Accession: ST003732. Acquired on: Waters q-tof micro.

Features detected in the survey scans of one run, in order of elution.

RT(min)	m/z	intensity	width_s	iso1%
6.15	693.670	2.0e3	2	-
6.15	603.534	7.8e3	3	38
6.15	946.727	5.2e3	3	56
6.15	790.551	2.2e3	2	-
6.16	563.541	4.1e3	4	43
6.16	753.414	3.0e3	4	-
6.16	581.550	2.9e3	4	40
6.16	788.623	2.7e3	1	-
6.16	1048.774	1.9e3	3	61
6.16	620.515	2.3e3	3	-
6.16	830.695	1.7e3	2	-
6.16	878.667	1.4e3	1	73
6.17	577.517	7.1e3	3	37
6.17	593.492	2.5e3	2	41
6.17	789.622	1.7e3	3	-
6.17	780.585	1.7e3	4	28
6.17	537.526	5.4e3	3	41
6.17	555.535	2.8e3	2	33
6.17	942.694	2.0e3	3	57
6.18	758.607	7.4e3	5	-
6.18	622.613	2.1e3	3	41
6.18	710.393	2.2e3	2	-
6.18	732.589	2.2e3	2	39
6.18	367.322	4.2e3	2	-
6.18	631.570	1.9e3	2	-
6.19	671.560	1.0e4	3	-
6.19	687.533	7.7e3	3	48
6.19	666.604	5.9e3	3	57
6.19	876.656	4.1e3	2	51
6.19	784.632	2.1e3	2	-
6.19	664.524	1.4e3	1	-
6.19	876.648	4.1e3	2	-
6.19	830.705	3.3e3	2	53
6.19	852.684	3.1e3	2	58
6.19	732.580	2.6e3	2	-
6.19	882.636	1.7e3	2	-
6.19	866.664	1.2e4	2	47
6.19	893.681	7.2e3	3	-
6.19	647.551	3.2e3	3	-
6.20	668.616	3.5e3	4	-
6.20	934.658	2.4e3	4	44
6.20	902.732	1.7e3	3	65
6.20	960.654	1.7e3	4	-
6.20	186.224	1.5e3	7	-
6.20	878.675	1.4e3	1	-
6.20	798.681	7.4e3	3	50
6.20	780.673	3.6e3	1	60
6.20	836.635	2.4e3	2	-
6.20	654.616	1.6e3	3	-
6.21	579.537	7.0e3	3	47
6.21	313.275	6.7e3	5	26
6.21	632.634	4.6e3	2	48
6.21	623.561	3.3e3	3	43
6.21	918.692	2.6e3	2	-
6.21	761.612	2.1e3	3	-
6.21	928.753	1.8e3	3	-
6.21	760.579	1.8e3	4	-
6.21	341.306	1.1e4	2	22
6.21	605.551	9.1e3	5	37
6.21	614.573	7.1e3	3	44
6.21	339.291	6.3e3	4	26
6.21	760.625	3.4e3	3	-
6.21	671.601	1.5e3	3	-
6.21	852.653	1.5e3	2	-
6.21	916.678	1.4e3	3	-
6.21	686.583	1.3e3	3	49
6.23	1074.790	2.7e3	3	77
6.23	919.694	1.6e3	4	-
6.23	878.715	4.4e3	2	-
6.24	772.277	9.6e3	2	71
6.24	636.630	3.9e3	5	41
6.24	786.617	1.6e3	3	45
6.24	785.636	1.4e3	3	-
6.24	996.734	2.2e3	3	-
6.24	974.752	7.6e3	2	53
6.24	924.607	3.5e3	3	92
6.25	925.621	4.4e3	3	50
6.25	184.074	3.4e3	3	-
6.25	956.745	1.5e3	2	-
6.25	997.746	1.4e3	3	51
6.25	841.149	1.2e4	3	-
6.25	819.347	2.1e3	2	-
6.25	819.194	2.1e3	1	-
6.25	819.515	2.0e3	1	78
6.25	837.639	1.7e3	5	58
6.25	428.809	1.5e3	1	51
6.25	667.614	1.4e3	1	-
6.26	877.720	6.7e3	4	-
6.26	1044.610	1.6e3	3	-
6.26	976.623	4.2e3	4	57
6.26	926.600	1.4e3	1	-
6.27	854.700	5.0e3	4	-
6.27	656.579	1.9e3	2	-
6.27	810.646	1.4e3	2	-
6.27	867.693	1.8e3	2	-
6.28	1050.778	1.6e3	1	-
6.28	810.628	1.5e3	1	-
6.28	918.682	1.4e3	2	-
6.28	855.703	2.8e3	4	-
6.28	616.603	2.3e3	3	-
6.28	634.613	1.7e3	4	43
6.29	948.736	2.1e3	1	-
6.29	1050.794	1.6e3	3	-
6.29	688.589	8.3e3	4	-
6.29	1024.774	5.5e3	3	49
6.29	634.638	2.5e3	2	-
6.29	662.643	1.4e3	1	-
6.30	837.681	4.5e3	3	56
6.30	678.003	2.1e3	3	-
6.30	612.608	9.8e3	2	50
6.30	878.668	5.9e3	3	57
6.30	721.719	5.1e3	3	-
6.30	673.620	4.0e3	2	-
6.30	810.674	2.6e3	2	30
6.31	674.639	7.6e3	3	-
6.31	738.596	3.2e3	3	42
6.31	760.588	2.6e3	9	-
6.31	678.510	2.4e3	2	18
6.31	946.727	1.4e3	2	73
6.32	790.668	3.8e3	3	46
6.32	802.627	2.5e3	2	-
6.32	858.690	1.5e3	2	-
6.32	675.644	4.4e3	2	-
6.32	850.633	3.1e3	2	-
6.32	976.780	1.3e3	1	-
6.32	656.634	7.3e3	3	67
6.32	846.692	1.9e3	2	-
6.33	830.654	3.5e3	2	23
6.33	975.762	4.9e3	7	-
6.33	696.623	3.3e3	3	54
6.33	721.501	2.1e3	2	-
6.33	732.699	1.6e3	3	53
6.33	852.649	9.5e3	3	59
6.33	948.744	7.2e3	4	60
6.33	696.630	3.1e3	2	58
6.33	664.463	2.5e3	3	-
6.33	791.571	1.9e3	3	-
6.33	874.622	1.5e3	2	37
6.34	338.342	2.9e3	33	-
6.34	904.714	1.5e3	3	62
6.34	920.696	1.4e3	2	-
6.34	874.635	1.5e3	2	38
6.35	666.651	6.9e3	3	57
6.35	838.715	4.1e3	2	59
6.35	860.699	2.6e3	5	-
6.35	695.703	2.3e3	2	-
6.35	922.728	4.5e3	4	49
6.35	896.700	1.7e3	1	-
6.35	1077.812	1.7e3	2	29
6.35	821.699	1.4e3	3	-
6.36	586.593	1.7e3	3	36
6.36	880.715	5.8e3	2	64
6.36	712.594	2.0e3	4	-
6.37	1050.792	5.2e3	3	79
6.37	824.616	2.6e3	3	53
6.37	675.645	1.3e3	2	-
6.37	791.561	1.4e3	3	-
6.37	709.510	1.4e3	4	-
6.38	102.128	2.9e3	7	-
6.39	858.696	5.9e3	6	63
6.39	976.767	2.0e3	3	32
6.40	1000.773	1.1e4	3	57
6.40	974.759	8.3e3	7	-
6.40	896.711	3.6e3	3	-
6.40	721.507	3.3e3	18	51
6.41	885.711	3.7e3	3	46
6.41	870.750	3.8e3	2	47
6.41	854.690	3.3e3	2	49
6.41	633.637	1.6e3	3	-
6.41	186.222	1.6e3	3	-
6.41	828.677	3.5e3	3	-
6.41	709.521	1.4e3	5	-
6.42	851.660	7.2e3	3	54
6.42	972.742	3.3e3	2	64
6.42	696.626	2.7e3	1	-
6.42	810.666	1.6e3	2	-
6.42	908.707	1.6e3	2	50
6.43	644.590	3.2e3	2	-
6.43	708.509	3.2e3	11	-
6.43	831.587	2.1e3	3	49
6.44	829.688	1.8e3	2	-
6.44	815.624	1.6e3	2	-
6.44	803.635	2.6e3	4	26
6.44	805.573	2.0e3	2	-
6.44	696.617	1.4e3	2	-
6.45	833.686	2.9e3	3	-
6.45	948.737	2.8e3	4	66
6.45	784.645	2.1e3	3	55
6.45	817.717	2.7e3	3	-
6.45	1027.791	2.2e3	2	-
6.45	789.604	1.7e3	3	-
6.46	694.681	3.8e3	2	59
6.46	832.683	6.1e3	2	-
6.46	857.721	2.2e3	5	-
6.46	1026.787	2.9e3	3	-
6.46	819.673	1.9e3	1	-
6.47	710.700	1.9e3	3	-
6.47	856.716	3.9e3	4	-
6.47	722.514	1.7e3	7	-
6.47	946.726	4.9e3	3	77
6.48	686.585	1.2e4	2	42
6.48	706.682	8.2e3	3	54
6.48	880.715	3.1e3	2	63
6.48	922.716	1.8e3	1	-
6.48	692.661	1.4e3	2	49
6.49	651.640	2.6e3	1	-
6.49	852.680	1.4e3	5	-
6.50	922.731	2.9e3	1	-
6.50	818.683	1.9e3	2	-
6.50	829.716	1.8e3	2	-
6.51	646.612	1.0e4	3	44
6.51	662.585	4.6e3	2	42
6.51	682.683	2.9e3	2	46
6.51	676.658	2.1e3	3	-
6.51	760.582	1.6e3	7	59
6.51	700.602	6.9e3	3	56
6.51	720.698	3.5e3	2	59
6.52	644.633	1.1e4	2	49
6.52	662.645	6.7e3	3	52
6.52	818.656	1.7e3	3	-
6.52	1076.805	3.1e3	3	78
6.52	826.659	1.4e3	3	-
6.52	385.346	4.6e3	3	-
6.52	668.648	2.0e3	3	-
6.53	643.578	6.3e3	2	35
6.53	367.337	5.7e3	3	27
6.53	623.481	8.2e3	2	36
6.53	630.583	7.5e3	2	43
6.53	607.505	4.0e3	2	38
6.53	974.755	1.8e3	4	-
6.53	368.336	1.6e3	3	27
6.53	386.349	1.8e3	2	-
6.54	690.639	1.7e3	2	-
6.54	975.760	1.4e3	2	40
6.54	852.680	1.4e3	2	-
6.55	852.665	1.3e3	3	-
6.55	837.698	1.7e3	1	-
6.56	814.706	3.3e3	3	58
6.56	948.742	7.1e3	4	60
6.57	644.633	2.5e3	3	-
6.58	790.559	1.9e3	2	-
6.58	800.690	1.7e3	3	-
6.58	816.649	1.7e3	3	-
6.58	817.649	1.6e3	3	71
6.58	662.644	1.7e3	3	48
6.58	774.669	1.7e3	2	59
6.58	700.595	1.9e3	3	47
6.59	846.293	9.3e3	2	76
6.59	920.705	4.2e3	3	64
6.59	895.698	3.5e3	7	41
6.59	688.603	2.5e3	2	-
6.59	699.588	1.7e3	1	-
6.59	685.625	1.4e3	2	-
6.59	651.647	2.5e3	2	-
6.59	673.570	2.3e3	4	-
6.59	790.568	1.8e3	1	-
6.60	715.565	1.9e3	3	33
6.60	827.691	1.4e3	3	-
6.60	786.655	4.1e3	4	55
6.60	807.598	3.6e3	2	54
6.60	791.611	2.8e3	3	73
6.60	880.694	1.4e3	3	-
6.60	689.549	2.5e3	5	45
6.60	583.561	2.1e3	2	-
6.60	765.597	2.0e3	3	-
6.60	808.589	1.5e3	3	65
6.61	605.549	6.1e3	2	50
6.61	565.555	3.8e3	2	36
6.61	807.590	3.4e3	4	57
6.61	313.274	2.4e3	3	18
6.61	826.717	2.0e3	2	-
6.61	788.664	1.7e3	3	41
6.61	684.618	1.5e3	2	-
6.61	648.554	1.4e3	3	-
6.61	781.573	3.7e3	2	53
6.61	621.522	3.4e3	2	39
6.61	760.645	3.3e3	1	-
6.61	1027.793	2.0e3	4	40
6.62	607.555	1.5e3	1	-
6.62	1026.790	2.6e3	3	-
6.62	635.654	1.4e3	3	-
6.63	1078.820	2.8e3	2	-
6.63	634.654	1.9e3	2	-
6.63	647.555	3.3e3	4	41
6.63	875.717	1.8e3	3	-
6.63	674.573	1.6e3	2	-
6.63	868.679	4.7e3	3	-
6.63	663.537	3.0e3	2	39
6.63	936.677	1.5e3	2	73
6.64	925.743	3.0e3	7	36
6.64	1079.822	2.0e3	2	-
6.64	722.524	1.7e3	1	-
6.65	894.694	4.8e3	3	-
6.65	869.683	2.6e3	1	-
6.65	875.734	2.1e3	2	-
6.65	936.668	1.4e3	3	-
6.66	1052.805	8.7e3	2	60
6.66	950.758	4.4e3	4	63
6.66	722.512	2.0e3	6	-
6.66	226.952	1.9e3	13	-
6.67	634.648	2.3e3	3	58
6.67	689.567	1.7e3	4	-
6.67	685.628	1.8e3	1	-
6.67	832.690	1.8e3	3	-
6.68	741.602	3.9e3	6	54
6.68	226.955	1.5e3	1	-
6.68	817.620	1.4e3	2	-
6.68	757.576	5.9e3	6	52
6.69	684.619	3.7e3	4	-
6.69	737.649	3.5e3	6	-
6.69	716.595	2.9e3	2	-
6.69	705.543	2.5e3	4	45
6.69	689.592	2.4e3	1	-
6.69	710.632	7.7e3	3	51
6.69	731.561	6.4e3	3	70
6.69	326.379	1.5e3	21	-
6.69	1024.773	1.4e3	3	62
6.70	672.630	3.8e3	2	-
6.70	383.329	2.1e3	1	30
6.70	685.613	1.5e3	3	-
6.70	843.732	1.4e3	2	-
6.70	878.817	2.4e3	2	-
6.70	738.652	2.1e3	3	-
6.70	844.725	1.8e3	1	40
6.71	714.617	1.2e4	3	57
6.71	856.680	3.1e3	2	54
6.71	676.661	1.2e4	2	48
6.71	734.715	6.9e3	3	52
6.71	638.649	3.3e3	3	47
6.71	660.633	3.9e3	2	-
6.71	844.710	1.7e3	3	-
6.72	818.693	2.0e3	1	46
6.72	879.824	1.6e3	3	-
6.72	1078.825	1.8e3	3	-
6.72	783.590	3.1e3	2	57
6.73	950.772	2.2e3	3	51
6.73	767.619	2.0e3	3	67
6.73	742.606	1.8e3	2	-
6.73	759.576	1.6e3	2	-
6.73	1079.835	1.5e3	2	-
6.75	736.646	6.8e3	6	-
6.75	762.659	4.0e3	4	56
6.75	738.659	2.3e3	2	-
6.75	790.562	2.2e3	4	-
6.75	852.645	3.0e3	2	48
6.75	550.591	2.9e3	3	-
6.76	763.672	2.2e3	2	-
6.76	764.633	1.8e3	1	-
6.76	976.794	1.8e3	1	-
6.76	765.651	1.6e3	2	-
6.76	711.700	1.5e3	2	-
6.76	614.625	4.3e3	2	39
6.76	852.653	2.7e3	1	-
6.76	762.661	2.4e3	5	-
6.77	676.653	5.2e3	3	47
6.77	723.732	3.8e3	2	62
6.77	740.612	2.1e3	2	-
6.77	790.558	2.0e3	2	68
6.77	912.742	3.9e3	3	63
6.77	740.619	2.6e3	3	-
6.77	675.632	2.4e3	1	-
6.77	369.350	1.4e3	4	-
6.77	924.735	2.5e3	2	76
6.77	741.620	2.2e3	2	-
6.78	691.605	2.0e3	4	25
6.78	734.714	1.4e3	3	34
6.79	1000.769	2.9e3	3	65
6.79	675.655	1.6e3	2	-
6.80	789.675	2.5e3	2	-
6.80	708.509	2.3e3	11	65
6.80	840.727	2.2e3	2	63
6.80	863.711	1.5e3	2	50
6.80	783.591	2.2e3	2	-
6.81	809.604	1.5e3	3	-
6.81	1054.819	3.0e3	4	67
6.81	862.710	2.6e3	3	-
6.81	817.627	1.4e3	3	-
6.82	833.604	1.8e3	2	61
6.82	884.744	1.4e3	3	-
6.82	1078.817	1.4e3	3	87
6.83	860.713	7.0e3	2	53
6.83	886.727	6.4e3	4	58
6.83	664.449	2.5e3	2	-
6.84	723.564	1.7e3	5	-
6.84	858.729	2.9e3	6	-
6.84	812.670	2.0e3	3	-
6.85	678.676	3.0e3	2	43
6.85	974.761	2.1e3	2	55
6.85	663.454	6.5e3	17	-
6.85	754.692	6.3e3	3	55
6.85	699.054	3.7e3	2	15
6.85	706.591	3.6e3	3	16
6.86	771.572	6.6e3	3	49
6.86	664.458	3.3e3	4	-
6.86	860.725	1.9e3	1	-
6.86	712.648	1.4e3	3	-
6.86	950.758	2.9e3	3	66
6.86	789.670	1.4e3	2	-
6.87	814.693	2.2e3	3	-
6.87	742.665	1.4e3	1	-
